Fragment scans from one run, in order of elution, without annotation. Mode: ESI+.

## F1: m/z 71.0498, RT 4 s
71.0497: 100.0
53.0393: 15.8
63.9739: 3.8
69.0350: 3.3

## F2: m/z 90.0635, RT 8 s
61.0291: 100.0
62.0325: 96.1
72.0813: 30.7

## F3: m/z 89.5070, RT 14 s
87.0044: 100.0
72.9376: 38.5
77.9992: 15.6
55.9351: 6.7
72.0812: 5.5

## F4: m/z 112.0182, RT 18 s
89.0023: 100.0
98.0075: 59.6
70.9424: 14.6
88.0046: 7.2
77.0132: 6.0
56.9655: 5.7
88.9527: 5.6

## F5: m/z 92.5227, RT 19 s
60.9584: 100.0
90.0200: 8.6
81.0150: 7.9

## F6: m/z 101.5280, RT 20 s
56.9655: 100.0
79.0183: 54.9
88.0235: 18.9
70.0131: 16.7

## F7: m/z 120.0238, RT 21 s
120.0236: 100.0
97.0079: 72.0
102.0916: 47.7
78.9975: 17.3
78.9310: 12.6
56.9655: 9.7
60.9872: 9.5
74.0604: 5.1
102.0135: 4.9
58.0659: 3.1
103.0543: 3.1
96.9417: 2.9

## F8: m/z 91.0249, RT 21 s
56.9655: 100.0
79.0183: 12.7
88.0236: 5.6

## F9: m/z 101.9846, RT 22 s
56.9655: 100.0
79.0184: 52.8
88.0235: 20.5
70.0131: 13.7

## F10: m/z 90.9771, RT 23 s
56.9655: 100.0
79.0184: 13.9
88.0235: 5.5

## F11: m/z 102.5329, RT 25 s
56.9655: 100.0
79.0184: 45.7
88.0236: 21.2
70.0131: 11.7

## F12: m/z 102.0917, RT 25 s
56.9655: 100.0
79.0184: 51.7
88.0236: 21.6
70.0131: 13.9

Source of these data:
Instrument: Q Exactive Plus
Setting: city: Binger
State: OK
Extract: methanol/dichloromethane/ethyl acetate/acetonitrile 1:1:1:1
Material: backyard soil
Method: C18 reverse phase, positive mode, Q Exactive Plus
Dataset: Universtiy of Oklahoma USA soils 2019
Tags: soil, citizen science
Accession: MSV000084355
